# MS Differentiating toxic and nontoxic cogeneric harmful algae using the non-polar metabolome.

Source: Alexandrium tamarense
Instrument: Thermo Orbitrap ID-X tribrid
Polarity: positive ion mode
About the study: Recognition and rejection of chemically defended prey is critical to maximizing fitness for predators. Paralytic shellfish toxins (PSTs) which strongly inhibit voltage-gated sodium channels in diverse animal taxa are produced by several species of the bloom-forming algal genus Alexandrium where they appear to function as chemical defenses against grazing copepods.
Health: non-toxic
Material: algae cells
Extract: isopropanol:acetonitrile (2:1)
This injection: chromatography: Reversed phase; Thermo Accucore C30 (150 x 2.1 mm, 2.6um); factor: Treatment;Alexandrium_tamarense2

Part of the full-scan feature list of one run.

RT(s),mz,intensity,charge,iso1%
525,1030.880,7.5e5,1,85
525,1072.927,2.5e6,1,77
525,981.788,1.8e6,1,71
525,413.266,7.5e5,-,-
525,861.731,5.8e5,1,59
526,856.775,4.4e6,1,58
526,1046.911,1.7e6,1,80
526,1060.927,1.2e6,1,78
526,1196.976,7.6e5,-,-
526,888.802,6.4e5,1,46
527,1194.964,2.1e6,-,-
527,806.760,1.0e6,1,61
527,413.266,9.8e5,-,-
527,1221.983,7.7e5,-,-
527,1070.932,7.5e5,1,71
527,1144.948,4.6e6,1,73
527,492.405,2.5e6,-,-
527,1026.849,1.9e6,1,84
527,1042.901,1.7e6,1,75
527,1416.159,9.6e5,1,104
527,912.829,7.5e5,-,-
527,1240.030,6.9e5,-,-
527,1215.026,6.4e5,1,84
527,980.901,6.3e5,-,-
527,1047.856,6.0e5,1,63
528,1168.948,4.8e6,1,81
528,369.352,2.2e6,1,28
528,860.807,1.4e6,1,63
528,1149.903,9.8e5,1,91
528,1000.833,3.4e6,1,68
528,1195.967,1.7e6,-,-
528,1173.903,9.9e5,1,83
528,719.574,8.9e5,1,60
528,1220.979,6.9e5,-,-
528,1239.026,5.6e5,-,-
529,952.833,9.1e5,-,-
529,996.896,6.0e5,1,72
530,905.757,1.0e6,1,65
531,970.880,1.4e6,1,66
531,984.896,1.0e6,1,74
531,1573.387,7.9e5,1,127
531,1548.374,6.5e5,1,68
531,904.833,3.2e6,1,74
531,173.448,7.1e5,-,-
531,1759.569,7.0e5,1,96
532,1740.525,1.5e6,1,84
532,1714.509,2.6e6,1,116
532,903.811,1.1e6,-,-
532,1741.559,8.4e5,1,114
532,966.885,8.3e5,1,54
533,932.864,2.1e6,1,68
533,908.807,1.8e6,1,58
533,778.765,1.6e6,1,63
533,953.873,1.5e6,1,26
533,952.869,1.5e6,-,-
533,891.812,9.6e5,1,65
533,918.849,9.1e5,-,-
533,862.859,7.3e5,1,53
533,923.729,7.1e5,1,65
533,1688.493,2.7e6,1,116
533,577.519,2.4e6,1,37
533,906.849,2.3e6,1,82
533,1068.917,1.8e6,-,-
533,551.503,1.5e6,1,40
533,173.449,1.1e6,-,-
533,848.844,1.1e6,1,76
533,892.833,9.5e5,-,-
533,949.745,8.0e5,-,-
533,902.854,7.5e5,1,86
533,1241.063,6.9e5,1,79
533,603.535,6.2e5,-,-
533,1294.880,5.9e5,1,44
534,1657.523,2.9e6,1,149
534,963.857,1.7e6,1,41
534,1715.544,1.0e6,1,120
534,1769.590,8.0e5,1,114
534,1720.578,7.8e5,1,74
534,880.824,7.0e5,1,35
534,1665.527,6.9e5,1,109
534,1746.593,5.7e5,-,-
534,1662.478,1.1e6,1,89
534,887.746,8.6e5,1,79
534,1796.609,6.4e5,1,60
535,879.821,1.8e6,1,17
536,908.864,4.0e6,1,65
536,962.854,2.9e6,-,-
536,857.748,1.7e6,-,-
536,956.901,1.6e6,1,67
536,1192.030,1.1e6,-,-
536,970.916,1.0e6,1,77
536,1497.356,8.5e5,1,85
536,1771.597,5.9e5,-,-
536,1472.343,5.8e5,1,43
536,893.836,5.7e5,-,-
536,1243.049,5.6e5,-,-
536,829.726,2.8e6,1,62
536,1006.916,2.0e6,1,74
536,1020.932,1.4e6,1,63
536,1027.852,1.3e6,1,28
536,1026.849,1.2e6,-,-
